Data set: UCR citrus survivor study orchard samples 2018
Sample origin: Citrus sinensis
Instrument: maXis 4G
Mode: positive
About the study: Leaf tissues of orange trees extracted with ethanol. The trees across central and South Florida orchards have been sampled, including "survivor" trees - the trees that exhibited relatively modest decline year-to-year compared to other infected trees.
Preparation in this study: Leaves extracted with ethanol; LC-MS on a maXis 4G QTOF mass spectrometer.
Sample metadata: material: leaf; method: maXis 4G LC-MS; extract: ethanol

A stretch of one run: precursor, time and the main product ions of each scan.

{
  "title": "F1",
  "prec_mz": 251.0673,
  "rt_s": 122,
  "Mz": [93.070, 99.980, 116.060, 158.068, 162.067, 170.078, 170.996, 171.077, 182.995, 187.076, 189.004, 195.052, 201.096, 206.081, 219.096, 229.054, 232.110, 233.123, 239.085, 249.025, 249.116, 251.068],
  "intensity": [4, 3, 3, 2, 3, 3, 3, 3, 3, 3, 5, 4, 3, 3, 4, 4, 3, 5, 3, 3, 3, 100]
}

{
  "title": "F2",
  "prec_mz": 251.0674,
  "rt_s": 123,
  "Mz": [99.081, 107.084, 117.064, 120.041, 121.097, 128.063, 130.075, 141.081, 144.059, 146.074, 158.993, 171.077, 177.029, 177.054, 193.141, 205.083, 207.048, 219.094, 220.046, 226.085, 249.112, 251.067],
  "intensity": [7, 5, 3, 3, 6, 3, 3, 3, 6, 3, 5, 4, 3, 5, 3, 5, 3, 4, 3, 4, 5, 100]
}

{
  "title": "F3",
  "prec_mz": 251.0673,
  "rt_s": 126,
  "Mz": [79.050, 93.067, 99.077, 107.085, 130.075, 131.047, 131.081, 147.084, 149.091, 155.080, 156.021, 159.080, 172.050, 177.049, 182.994, 187.084, 204.080, 206.081, 219.020, 231.020, 249.113, 251.068],
  "intensity": [3, 5, 3, 7, 3, 4, 3, 6, 3, 5, 3, 4, 5, 8, 9, 4, 5, 5, 3, 5, 9, 100]
}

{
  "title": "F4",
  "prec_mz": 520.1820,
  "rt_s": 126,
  "Mz": [137.059, 145.028, 147.043, 149.058, 162.067, 175.038, 177.053, 178.057, 179.070, 201.056, 207.065, 219.101, 259.095, 260.100, 265.086, 325.106, 337.106, 355.115, 373.126, 374.129, 517.222, 518.227],
  "intensity": [5, 25, 11, 11, 5, 10, 100, 10, 13, 7, 22, 15, 45, 9, 8, 6, 6, 15, 21, 6, 11, 7]
}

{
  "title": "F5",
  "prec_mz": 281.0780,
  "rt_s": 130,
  "Mz": [95.088, 99.077, 103.040, 110.069, 117.033, 121.025, 125.094, 130.064, 145.030, 159.989, 177.053, 178.059, 184.107, 190.048, 203.108, 208.062, 216.024, 224.036, 238.092, 249.101, 262.032, 281.079],
  "intensity": [7, 7, 5, 4, 12, 9, 5, 6, 19, 7, 100, 7, 5, 8, 6, 6, 10, 4, 5, 5, 10, 63]
}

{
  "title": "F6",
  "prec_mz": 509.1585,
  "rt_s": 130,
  "Mz": [119.047, 121.064, 138.090, 147.044, 175.039, 177.054, 179.066, 188.068, 207.065, 208.069, 209.080, 242.118, 251.067, 252.071, 260.127, 269.078, 281.079, 282.081, 299.088, 300.090, 369.123, 506.200],
  "intensity": [10, 11, 5, 12, 21, 7, 4, 4, 73, 11, 8, 5, 62, 11, 4, 9, 100, 19, 19, 5, 7, 6]
}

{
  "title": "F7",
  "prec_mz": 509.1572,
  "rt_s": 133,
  "Mz": [121.061, 127.040, 147.042, 149.057, 151.038, 175.038, 176.041, 177.054, 181.048, 207.064, 208.068, 209.080, 251.067, 252.073, 269.083, 281.078, 282.082, 299.088, 300.087, 326.141, 506.208, 507.191],
  "intensity": [6, 3, 7, 3, 7, 16, 4, 9, 20, 35, 7, 5, 44, 7, 9, 100, 20, 19, 3, 4, 5, 4]
}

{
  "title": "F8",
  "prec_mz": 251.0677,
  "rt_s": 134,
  "Mz": [84.992, 85.027, 97.032, 98.976, 105.065, 121.063, 121.102, 128.981, 143.002, 155.069, 157.062, 176.090, 177.057, 179.014, 185.009, 191.103, 195.069, 199.052, 229.072, 229.103, 243.110, 251.069],
  "intensity": [7, 8, 6, 6, 6, 8, 5, 6, 6, 7, 6, 6, 12, 6, 14, 7, 6, 12, 6, 8, 8, 100]
}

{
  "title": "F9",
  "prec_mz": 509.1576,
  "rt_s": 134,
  "Mz": [145.027, 149.060, 175.039, 177.054, 178.058, 181.047, 207.065, 209.074, 251.067, 252.073, 265.082, 269.080, 270.081, 280.137, 281.080, 282.082, 283.084, 289.055, 299.088, 326.138, 327.142, 348.271],
  "intensity": [10, 3, 4, 25, 5, 6, 9, 3, 47, 5, 4, 6, 3, 3, 100, 16, 4, 3, 14, 16, 4, 3]
}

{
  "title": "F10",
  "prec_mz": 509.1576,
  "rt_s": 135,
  "Mz": [127.038, 137.058, 145.027, 149.059, 150.094, 175.041, 177.054, 178.056, 207.064, 251.067, 252.072, 269.081, 270.081, 281.078, 282.083, 294.245, 299.089, 326.137, 327.141, 330.257, 347.081, 507.180],
  "intensity": [10, 6, 20, 5, 5, 9, 72, 6, 18, 59, 7, 7, 5, 100, 13, 5, 24, 52, 14, 6, 5, 5]
}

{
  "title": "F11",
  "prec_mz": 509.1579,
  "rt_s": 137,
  "Mz": [145.028, 146.031, 147.042, 149.058, 150.094, 163.077, 177.054, 178.060, 207.065, 209.082, 251.066, 252.074, 263.094, 265.085, 281.079, 282.081, 299.089, 326.137, 327.139, 328.139, 330.261, 348.271],
  "intensity": [34, 5, 6, 6, 6, 5, 87, 17, 17, 10, 51, 13, 6, 6, 100, 22, 18, 77, 39, 6, 8, 9]
}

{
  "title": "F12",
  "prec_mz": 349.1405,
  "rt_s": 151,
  "Mz": [82.063, 86.059, 95.086, 121.095, 123.113, 147.121, 149.136, 211.106, 251.083, 269.088, 276.227, 289.088, 294.242, 295.249, 311.104, 312.257, 330.113, 330.266, 331.264, 332.270, 347.123, 349.138],
  "intensity": [6, 6, 13, 5, 5, 5, 7, 5, 6, 6, 6, 6, 12, 6, 5, 15, 10, 33, 10, 5, 8, 100]
}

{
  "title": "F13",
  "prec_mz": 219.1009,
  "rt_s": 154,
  "Mz": [91.056, 115.055, 129.072, 131.082, 133.098, 141.068, 146.069, 157.064, 158.069, 159.042, 159.084, 170.068, 173.055, 174.066, 175.074, 186.067, 188.084, 189.092, 190.095, 201.091, 203.173, 219.102],
  "intensity": [6, 6, 3, 9, 4, 11, 7, 11, 8, 6, 3, 5, 5, 36, 11, 9, 5, 30, 7, 21, 3, 100]
}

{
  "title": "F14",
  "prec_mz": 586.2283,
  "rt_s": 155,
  "Mz": [119.048, 125.058, 147.041, 173.082, 174.091, 175.039, 177.052, 179.070, 200.108, 207.064, 208.070, 218.117, 219.119, 228.099, 259.097, 327.155, 380.171, 381.173, 382.173, 427.192, 583.284, 586.229],
  "intensity": [5, 3, 10, 3, 11, 19, 2, 3, 10, 40, 3, 43, 7, 3, 4, 7, 93, 15, 3, 2, 3, 100]
}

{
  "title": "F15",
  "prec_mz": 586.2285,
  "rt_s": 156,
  "Mz": [119.048, 147.041, 174.090, 175.038, 175.093, 176.042, 177.054, 200.105, 207.065, 208.071, 218.116, 219.120, 228.101, 260.125, 327.163, 336.144, 345.236, 351.108, 369.124, 380.170, 381.172, 586.229],
  "intensity": [2, 6, 6, 31, 3, 3, 3, 8, 44, 3, 37, 3, 5, 3, 10, 5, 3, 3, 4, 74, 19, 100]
}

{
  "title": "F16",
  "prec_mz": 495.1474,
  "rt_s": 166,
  "Mz": [119.048, 127.033, 147.042, 175.039, 177.052, 207.065, 208.073, 209.065, 229.084, 239.087, 247.094, 265.082, 349.086, 367.077, 369.120, 391.107, 392.108, 409.111, 410.118, 411.118, 495.148],
  "intensity": [1, 1, 1, 5, 1, 6, 1, 1, 2, 2, 5, 2, 2, 1, 1, 3, 1, 48, 7, 2, 100]
}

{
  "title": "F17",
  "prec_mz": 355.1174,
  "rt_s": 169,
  "Mz": [84.956, 137.062, 162.066, 167.072, 175.035, 178.074, 186.033, 189.066, 201.056, 205.064, 219.017, 233.056, 277.083, 288.077, 295.085, 305.081, 325.109, 337.106, 338.108, 349.057, 353.155, 355.119],
  "intensity": [16, 47, 22, 27, 20, 19, 17, 17, 87, 21, 16, 16, 28, 16, 18, 97, 34, 100, 22, 17, 67, 52]
}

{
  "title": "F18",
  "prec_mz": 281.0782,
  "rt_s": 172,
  "Mz": [97.097, 111.122, 121.100, 133.061, 138.102, 158.035, 167.791, 172.806, 177.160, 189.128, 193.089, 201.053, 202.870, 213.029, 217.049, 222.068, 223.102, 229.049, 233.014, 239.064, 279.161, 281.079],
  "intensity": [7, 6, 6, 6, 6, 7, 10, 12, 7, 9, 6, 6, 8, 6, 9, 6, 6, 7, 6, 7, 6, 100]
}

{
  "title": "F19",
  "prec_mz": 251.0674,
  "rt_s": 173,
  "Mz": [120.045, 124.955, 124.998, 126.855, 144.043, 153.014, 191.084, 195.065, 212.064, 219.055, 221.111, 251.067],
  "intensity": [7, 10, 10, 4, 7, 4, 4, 14, 13, 10, 7, 100]
}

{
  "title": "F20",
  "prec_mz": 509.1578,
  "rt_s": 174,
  "Mz": [147.044, 162.055, 177.058, 181.049, 185.113, 188.067, 200.070, 207.063, 208.069, 242.116, 243.121, 251.067, 252.072, 260.128, 269.077, 281.079, 282.081, 299.092, 337.110, 343.102, 369.120, 507.144],
  "intensity": [4, 3, 11, 14, 5, 5, 4, 9, 5, 25, 6, 41, 12, 13, 5, 100, 13, 15, 4, 3, 6, 5]
}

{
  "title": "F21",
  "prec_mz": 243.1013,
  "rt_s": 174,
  "Mz": [101.061, 105.069, 116.058, 131.048, 146.102, 159.043, 161.057, 173.058, 175.036, 184.087, 187.036, 189.008, 189.054, 190.056, 201.055, 203.068, 213.054, 213.088, 214.056, 229.083, 232.069, 243.102],
  "intensity": [6, 4, 4, 42, 4, 10, 10, 9, 18, 7, 14, 6, 77, 8, 36, 5, 11, 6, 5, 5, 4, 100]
}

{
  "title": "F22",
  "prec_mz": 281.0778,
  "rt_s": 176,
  "Mz": [118.042, 129.092, 152.070, 155.086, 171.120, 177.138, 197.039, 204.076, 211.045, 212.105, 229.084, 235.060, 239.061, 239.087, 240.093, 252.075, 257.012, 259.082, 260.074, 263.172, 271.098, 281.080],
  "intensity": [14, 17, 12, 12, 13, 12, 15, 18, 13, 12, 15, 15, 13, 44, 17, 16, 12, 16, 26, 20, 14, 100]
}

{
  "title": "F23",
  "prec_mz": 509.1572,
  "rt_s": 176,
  "Mz": [91.052, 119.048, 134.060, 140.050, 141.088, 165.089, 175.035, 177.054, 181.047, 188.075, 207.065, 208.069, 242.118, 251.067, 260.126, 265.081, 269.082, 281.036, 281.079, 282.079, 299.092, 369.115],
  "intensity": [3, 5, 12, 4, 3, 11, 8, 20, 16, 11, 48, 6, 19, 55, 10, 7, 4, 4, 100, 19, 13, 4]
}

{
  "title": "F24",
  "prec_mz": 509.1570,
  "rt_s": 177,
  "Mz": [119.049, 145.027, 161.101, 162.056, 165.093, 175.037, 177.055, 197.087, 207.065, 208.067, 225.112, 251.067, 252.075, 259.095, 269.080, 281.078, 282.080, 283.082, 299.089, 367.130, 369.123, 427.159],
  "intensity": [5, 5, 4, 6, 10, 5, 6, 4, 42, 4, 5, 47, 4, 5, 6, 100, 15, 8, 15, 4, 5, 19]
}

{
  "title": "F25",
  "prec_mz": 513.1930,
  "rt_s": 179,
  "Mz": [127.039, 151.044, 152.075, 160.052, 175.037, 189.055, 207.065, 227.073, 229.084, 231.050, 251.072, 252.068, 259.096, 281.080, 282.081, 283.079, 299.088, 409.147, 427.156, 428.159, 469.211, 513.193],
  "intensity": [7, 5, 6, 4, 5, 5, 8, 5, 8, 5, 6, 5, 33, 13, 14, 5, 4, 15, 65, 26, 6, 100]
}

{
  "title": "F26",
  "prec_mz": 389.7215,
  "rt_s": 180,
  "Mz": [86.095, 130.064, 159.092, 207.067, 219.100, 254.165, 291.681, 298.161, 327.161, 340.206, 340.707, 349.141, 351.219, 353.714, 354.202, 354.709, 371.151, 375.724, 376.228, 381.205, 381.710, 389.721],
  "intensity": [19, 6, 5, 5, 4, 4, 4, 8, 4, 35, 12, 8, 7, 10, 29, 8, 5, 38, 16, 6, 4, 100]
}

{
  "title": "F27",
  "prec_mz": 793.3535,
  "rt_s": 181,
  "Mz": [133.029, 136.074, 147.043, 167.072, 177.056, 183.147, 207.068, 211.144, 212.104, 231.074, 247.107, 249.089, 259.098, 263.140, 294.178, 302.146, 325.108, 482.165, 705.290, 776.341, 791.335, 793.358],
  "intensity": [6, 14, 11, 7, 16, 14, 15, 11, 6, 9, 9, 14, 6, 8, 7, 7, 12, 9, 9, 11, 7, 100]
}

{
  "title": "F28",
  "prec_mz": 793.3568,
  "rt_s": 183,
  "Mz": [119.049, 163.075, 167.076, 168.062, 173.058, 183.148, 201.058, 207.064, 233.118, 249.094, 311.103, 335.141, 341.153, 347.145, 355.113, 530.304, 583.222, 775.336, 790.354, 790.373, 791.261, 793.351],
  "intensity": [11, 17, 17, 10, 10, 20, 18, 66, 12, 27, 19, 11, 10, 12, 14, 11, 11, 14, 13, 13, 11, 100]
}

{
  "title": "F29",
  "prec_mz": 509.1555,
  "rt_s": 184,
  "Mz": [121.101, 145.102, 185.116, 207.064, 229.082, 244.093, 245.040, 251.068, 252.069, 267.098, 269.074, 281.079, 282.083, 291.132, 299.090, 300.047, 300.095, 322.104, 333.078, 348.103, 494.182, 509.162],
  "intensity": [3, 3, 2, 6, 4, 2, 2, 46, 6, 3, 9, 100, 11, 2, 13, 2, 2, 2, 4, 6, 2, 7]
}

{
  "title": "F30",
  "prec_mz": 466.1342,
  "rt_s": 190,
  "Mz": [187.061, 207.065, 215.056, 216.060, 243.053, 244.055, 259.050, 271.047, 272.047, 288.047, 289.058, 290.060, 304.022, 304.082, 305.084, 306.085, 466.135],
  "intensity": [3, 2, 5, 2, 13, 3, 2, 28, 3, 3, 27, 8, 3, 100, 15, 3, 71]
}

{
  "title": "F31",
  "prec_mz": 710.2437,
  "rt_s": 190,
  "Mz": [137.059, 151.073, 153.054, 175.039, 177.053, 178.054, 201.057, 207.066, 251.070, 293.081, 305.080, 337.107, 353.101, 355.116, 383.120, 468.126, 469.134, 470.135, 500.156, 501.155, 512.154, 530.166],
  "intensity": [26, 15, 93, 15, 21, 14, 22, 100, 48, 24, 19, 31, 35, 33, 14, 62, 25, 13, 65, 17, 13, 15]
}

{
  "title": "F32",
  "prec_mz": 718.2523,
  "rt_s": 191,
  "Mz": [131.047, 137.060, 149.058, 151.039, 167.073, 175.039, 177.054, 178.056, 181.049, 191.069, 207.065, 209.081, 210.084, 223.042, 229.085, 259.092, 263.089, 325.105, 355.120, 387.148, 388.147, 417.147],
  "intensity": [30, 29, 26, 83, 19, 21, 54, 21, 39, 100, 60, 79, 18, 21, 39, 23, 27, 19, 30, 81, 27, 20]
}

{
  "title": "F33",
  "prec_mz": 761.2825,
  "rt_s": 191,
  "Mz": [153.053, 175.038, 177.052, 179.067, 207.064, 209.078, 337.103, 353.105, 469.166, 499.178, 500.150, 529.189, 571.198, 589.211, 590.208, 657.251, 675.246, 676.251, 677.254, 759.305, 759.386, 761.284],
  "intensity": [6, 5, 9, 4, 13, 6, 3, 6, 10, 4, 6, 14, 23, 66, 18, 4, 36, 12, 5, 4, 4, 100]
}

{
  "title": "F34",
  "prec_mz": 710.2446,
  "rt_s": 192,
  "Mz": [153.054, 154.058, 161.061, 167.070, 175.035, 177.054, 179.068, 207.065, 250.063, 251.069, 265.087, 293.083, 325.104, 353.105, 365.106, 383.110, 468.130, 469.128, 500.156, 501.158, 512.159, 530.168],
  "intensity": [97, 13, 14, 14, 15, 20, 15, 47, 13, 31, 12, 24, 16, 31, 14, 14, 82, 21, 100, 40, 16, 34]
}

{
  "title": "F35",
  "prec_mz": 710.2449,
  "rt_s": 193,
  "Mz": [125.060, 153.055, 177.056, 207.066, 237.087, 251.065, 293.083, 295.098, 321.077, 323.089, 326.139, 353.100, 383.112, 385.126, 390.118, 468.131, 469.135, 500.156, 501.158, 530.165, 531.167, 694.254],
  "intensity": [9, 83, 11, 21, 9, 24, 15, 11, 8, 9, 16, 44, 13, 9, 8, 59, 19, 100, 25, 28, 10, 7]
}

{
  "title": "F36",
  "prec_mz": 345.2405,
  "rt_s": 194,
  "Mz": [81.031, 99.042, 119.083, 125.056, 145.034, 161.134, 163.071, 163.153, 179.074, 200.969, 203.068, 203.108, 213.058, 228.065, 230.052, 243.172, 259.097, 275.980, 279.053, 298.079, 309.072, 343.219],
  "intensity": [70, 27, 18, 35, 21, 25, 19, 23, 22, 18, 19, 25, 25, 21, 25, 100, 22, 22, 19, 20, 21, 40]
}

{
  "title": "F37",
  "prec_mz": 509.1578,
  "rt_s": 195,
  "Mz": [145.030, 177.057, 207.065, 212.069, 219.102, 229.083, 242.119, 251.068, 252.075, 259.089, 269.083, 280.135, 281.079, 282.083, 299.090, 300.093, 308.168, 309.076, 309.169, 326.169, 337.047, 348.109],
  "intensity": [6, 8, 7, 4, 5, 7, 5, 45, 8, 4, 7, 7, 100, 19, 26, 4, 3, 3, 6, 8, 5, 6]
}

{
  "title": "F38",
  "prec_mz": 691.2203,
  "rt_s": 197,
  "Mz": [119.048, 122.027, 149.060, 151.037, 157.076, 175.039, 177.050, 191.070, 207.065, 263.086, 277.084, 323.094, 337.110, 355.117, 387.147, 388.142, 587.160, 605.189, 606.186, 607.191, 688.299, 691.224],
  "intensity": [15, 9, 11, 10, 8, 27, 10, 19, 48, 8, 9, 9, 8, 8, 10, 9, 12, 91, 20, 12, 23, 100]
}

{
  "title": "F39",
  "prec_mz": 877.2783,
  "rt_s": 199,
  "Mz": [109.024, 119.050, 121.063, 147.044, 175.037, 175.076, 177.054, 178.060, 179.071, 181.049, 202.083, 207.065, 208.070, 325.100, 326.143, 351.109, 369.116, 385.144, 555.148, 812.294],
  "intensity": [2, 4, 3, 6, 19, 2, 11, 2, 3, 2, 2, 100, 11, 3, 5, 7, 14, 2, 2, 3]
}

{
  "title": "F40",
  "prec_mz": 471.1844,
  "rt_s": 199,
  "Mz": [109.027, 131.051, 161.064, 175.043, 177.051, 187.041, 187.072, 187.110, 189.053, 207.070, 229.086, 243.102, 244.103, 245.121, 292.074, 367.181, 369.135, 385.146, 386.139, 469.165, 469.287, 471.178],
  "intensity": [10, 17, 11, 12, 46, 12, 11, 11, 17, 18, 75, 18, 12, 22, 12, 11, 14, 47, 10, 12, 10, 100]
}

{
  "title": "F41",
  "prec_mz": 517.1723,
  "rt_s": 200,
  "Mz": [99.042, 127.038, 134.059, 137.058, 147.041, 151.110, 157.100, 177.053, 201.055, 205.049, 207.064, 217.158, 229.049, 235.076, 243.105, 259.096, 260.097, 325.110, 337.104, 355.116, 500.232, 517.168],
  "intensity": [14, 16, 32, 21, 13, 15, 14, 14, 15, 17, 19, 21, 17, 13, 13, 100, 23, 19, 26, 18, 19, 13]
}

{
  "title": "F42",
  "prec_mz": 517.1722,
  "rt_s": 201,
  "Mz": [105.068, 127.034, 134.060, 135.064, 135.079, 137.057, 159.117, 177.059, 201.051, 207.067, 243.103, 259.096, 260.100, 272.122, 296.113, 337.106, 355.106, 393.143, 458.170, 459.163, 500.223, 500.254],
  "intensity": [7, 9, 100, 8, 7, 15, 10, 15, 8, 11, 13, 97, 17, 12, 18, 10, 9, 7, 40, 8, 11, 9]
}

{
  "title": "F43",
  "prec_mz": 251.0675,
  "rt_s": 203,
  "Mz": [87.034, 95.085, 96.088, 99.079, 105.037, 123.076, 127.041, 146.894, 166.051, 177.053, 178.082, 180.167, 184.895, 187.075, 195.065, 195.138, 196.063, 221.058, 233.083, 235.206, 251.069],
  "intensity": [4, 5, 3, 4, 2, 4, 2, 3, 4, 5, 2, 3, 3, 4, 6, 3, 3, 3, 1, 3, 100]
}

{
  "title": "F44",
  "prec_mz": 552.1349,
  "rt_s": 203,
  "Mz": [127.037, 137.061, 151.041, 163.058, 177.052, 179.071, 181.048, 207.063, 239.068, 243.050, 244.056, 271.047, 287.131, 289.056, 295.158, 297.113, 304.081, 305.082, 321.145, 327.159, 369.132, 552.136],
  "intensity": [5, 5, 4, 5, 4, 5, 5, 21, 5, 11, 4, 22, 5, 39, 4, 6, 100, 13, 5, 9, 4, 83]
}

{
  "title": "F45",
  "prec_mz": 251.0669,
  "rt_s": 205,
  "Mz": [83.012, 85.066, 85.096, 98.029, 100.973, 105.034, 109.066, 123.039, 135.046, 147.113, 162.975, 163.113, 177.161, 189.060, 193.082, 195.065, 217.150, 221.078, 222.012, 235.039, 238.074, 251.068],
  "intensity": [4, 4, 5, 3, 4, 5, 4, 4, 2, 3, 4, 3, 3, 4, 3, 3, 3, 3, 3, 5, 4, 100]
}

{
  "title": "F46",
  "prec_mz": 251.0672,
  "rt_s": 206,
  "Mz": [77.039, 105.032, 111.112, 111.970, 160.993, 177.131, 189.048, 193.116, 195.066, 200.080, 247.051, 251.067],
  "intensity": [8, 14, 5, 4, 7, 7, 7, 7, 8, 6, 3, 100]
}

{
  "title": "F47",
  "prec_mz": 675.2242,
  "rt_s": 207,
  "Mz": [177.054, 207.064, 229.085, 245.111, 299.053, 314.078, 317.065, 342.072, 345.241, 349.141, 353.099, 355.111, 375.108, 587.171, 588.182, 589.182, 590.181, 591.201, 659.278, 672.294, 673.209, 675.226],
  "intensity": [11, 6, 6, 6, 7, 6, 8, 11, 5, 28, 11, 6, 42, 47, 16, 15, 6, 5, 5, 6, 100, 36]
}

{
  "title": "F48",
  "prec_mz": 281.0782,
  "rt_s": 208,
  "Mz": [83.082, 108.087, 120.995, 127.038, 128.059, 133.063, 147.079, 163.056, 166.072, 189.003, 193.835, 197.090, 200.082, 203.008, 205.057, 211.077, 220.130, 220.996, 223.067, 263.237, 268.053, 281.080],
  "intensity": [6, 5, 5, 8, 6, 5, 5, 7, 7, 8, 8, 7, 7, 5, 8, 7, 6, 7, 7, 4, 5, 100]
}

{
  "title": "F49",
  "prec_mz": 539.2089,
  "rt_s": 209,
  "Mz": [175.035, 190.071, 207.063, 271.134, 281.078, 282.085, 288.054, 299.089, 300.091, 363.146, 393.155, 433.181, 435.159, 451.165, 453.173, 454.175, 455.185, 477.295, 536.166, 537.222, 537.265, 539.211],
  "intensity": [4, 2, 2, 3, 49, 7, 2, 9, 5, 3, 4, 2, 7, 2, 57, 9, 4, 2, 3, 3, 3, 100]
}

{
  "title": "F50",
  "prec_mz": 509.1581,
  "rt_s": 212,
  "Mz": [123.115, 137.060, 149.063, 177.054, 181.050, 183.079, 229.088, 251.070, 252.070, 258.074, 269.077, 281.078, 282.080, 283.082, 289.055, 299.091, 337.051, 423.124, 424.119, 482.158, 507.221, 509.162],
  "intensity": [3, 4, 4, 15, 3, 3, 5, 28, 14, 4, 10, 100, 17, 6, 5, 16, 4, 16, 5, 4, 24, 19]
}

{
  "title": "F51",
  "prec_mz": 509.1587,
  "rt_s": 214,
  "Mz": [163.074, 175.036, 177.051, 199.036, 247.071, 251.067, 252.078, 260.106, 261.109, 269.082, 270.080, 281.078, 282.084, 299.088, 300.090, 377.662, 408.130, 423.129, 482.655, 506.165, 507.220, 509.165],
  "intensity": [7, 3, 8, 3, 4, 47, 6, 4, 3, 4, 5, 100, 14, 13, 5, 5, 3, 4, 4, 4, 10, 14]
}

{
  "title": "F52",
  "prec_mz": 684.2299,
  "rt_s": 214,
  "Mz": [116.050, 134.059, 135.062, 136.067, 137.059, 152.071, 177.053, 201.053, 278.100, 296.111, 297.113, 303.070, 318.091, 337.104, 375.104, 377.657, 378.158, 486.159, 497.155, 661.220, 684.230],
  "intensity": [2, 100, 9, 2, 2, 8, 3, 3, 4, 13, 2, 3, 2, 2, 3, 5, 3, 2, 2, 3, 13]
}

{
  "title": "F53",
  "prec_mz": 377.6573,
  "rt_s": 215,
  "Mz": [182.074, 184.067, 189.107, 199.076, 205.081, 211.078, 245.106, 257.084, 271.098, 304.129, 311.134, 313.145, 319.107, 340.140, 353.651, 354.652, 355.156, 360.146, 362.656, 368.654, 369.155, 377.658],
  "intensity": [1, 2, 1, 1, 2, 2, 2, 3, 2, 1, 2, 2, 1, 2, 3, 3, 2, 3, 4, 8, 3, 100]
}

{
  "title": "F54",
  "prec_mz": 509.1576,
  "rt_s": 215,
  "Mz": [177.051, 191.067, 211.094, 229.086, 251.068, 252.074, 265.083, 269.076, 281.079, 282.081, 283.087, 299.090, 300.095, 348.106, 368.650, 377.656, 378.163, 378.668, 423.138, 506.163, 506.668, 507.218],
  "intensity": [4, 5, 3, 6, 39, 8, 3, 5, 100, 15, 4, 6, 4, 3, 4, 23, 8, 4, 4, 5, 5, 4]
}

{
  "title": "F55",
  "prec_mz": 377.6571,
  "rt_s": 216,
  "Mz": [185.062, 198.068, 205.083, 206.077, 207.073, 213.052, 215.064, 235.060, 270.091, 313.143, 320.147, 325.145, 330.138, 345.155, 348.157, 348.651, 351.143, 355.155, 355.654, 362.654, 368.654, 377.656],
  "intensity": [2, 2, 2, 3, 3, 3, 2, 2, 3, 5, 3, 2, 2, 3, 4, 4, 3, 3, 2, 6, 9, 100]
}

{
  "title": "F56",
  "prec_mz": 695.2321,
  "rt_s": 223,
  "Mz": [137.059, 145.051, 167.073, 175.037, 177.053, 182.088, 195.117, 201.055, 205.050, 207.062, 273.145, 303.152, 321.073, 343.038, 355.116, 361.053, 389.123, 390.131, 391.101, 392.107, 675.163, 693.181],
  "intensity": [8, 7, 6, 8, 7, 6, 5, 14, 7, 12, 9, 6, 7, 10, 15, 18, 15, 11, 100, 10, 6, 26]
}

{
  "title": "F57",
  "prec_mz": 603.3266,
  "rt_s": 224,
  "Mz": [81.028, 125.056, 171.077, 173.063, 192.064, 207.063, 243.171, 244.173, 281.085, 327.155, 337.106, 345.242, 346.243, 349.142, 361.059, 365.216, 370.131, 383.246, 386.108, 387.230, 483.311, 601.284],
  "intensity": [8, 30, 9, 7, 15, 43, 38, 8, 10, 8, 8, 82, 25, 100, 7, 7, 7, 8, 11, 7, 18, 8]
}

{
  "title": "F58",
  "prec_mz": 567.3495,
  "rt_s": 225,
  "Mz": [121.062, 167.082, 171.114, 185.093, 196.107, 207.066, 224.100, 242.044, 242.115, 256.060, 257.066, 272.054, 285.063, 288.054, 303.067, 318.094, 327.201, 337.107, 355.200, 470.653, 549.343, 567.355],
  "intensity": [9, 16, 9, 15, 10, 13, 26, 9, 43, 23, 22, 11, 15, 9, 18, 96, 14, 9, 24, 9, 11, 100]
}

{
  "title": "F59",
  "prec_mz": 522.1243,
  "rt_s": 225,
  "Mz": [171.115, 177.055, 179.067, 183.102, 195.112, 199.146, 231.051, 259.098, 265.086, 266.088, 267.106, 274.069, 274.199, 275.075, 281.080, 287.201, 299.085, 309.225, 441.262, 460.269, 478.138, 522.125],
  "intensity": [3, 3, 4, 3, 3, 2, 5, 3, 14, 4, 3, 100, 3, 19, 4, 4, 3, 3, 3, 3, 3, 32]
}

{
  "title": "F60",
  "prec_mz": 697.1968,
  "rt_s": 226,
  "Mz": [127.038, 137.057, 145.050, 167.071, 207.066, 211.093, 219.101, 318.038, 333.061, 343.046, 355.124, 361.055, 362.057, 376.077, 391.102, 392.106, 393.106, 695.366, 697.200],
  "intensity": [7, 2, 3, 6, 3, 2, 3, 3, 8, 7, 2, 15, 2, 3, 100, 21, 3, 2, 5]
}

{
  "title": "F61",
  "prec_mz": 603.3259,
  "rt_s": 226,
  "Mz": [81.031, 125.059, 151.076, 165.089, 167.072, 177.055, 183.106, 207.062, 207.115, 239.070, 243.169, 259.106, 271.094, 279.173, 281.078, 327.173, 328.165, 345.239, 346.245, 349.140, 350.142, 600.260],
  "intensity": [14, 14, 8, 11, 10, 10, 10, 24, 9, 9, 28, 13, 9, 8, 17, 9, 8, 80, 21, 100, 25, 12]
}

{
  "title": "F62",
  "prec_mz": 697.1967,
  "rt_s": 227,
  "Mz": [127.037, 131.086, 135.042, 145.050, 167.067, 207.061, 219.101, 318.034, 333.061, 343.048, 361.052, 376.080, 389.122, 391.102, 392.105, 695.226, 695.349, 697.196],
  "intensity": [4, 4, 2, 3, 3, 4, 3, 7, 9, 3, 14, 5, 9, 100, 23, 3, 5, 6]
}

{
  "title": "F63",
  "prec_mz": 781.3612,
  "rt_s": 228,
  "Mz": [109.027, 127.036, 145.048, 167.067, 207.064, 208.067, 229.085, 273.041, 289.085, 301.038, 316.057, 317.063, 331.080, 332.083, 430.126, 499.264, 515.287, 559.290, 619.307, 763.361, 779.328, 781.360],
  "intensity": [8, 12, 7, 9, 19, 5, 5, 5, 6, 8, 41, 6, 100, 24, 5, 5, 5, 8, 14, 6, 9, 57]
}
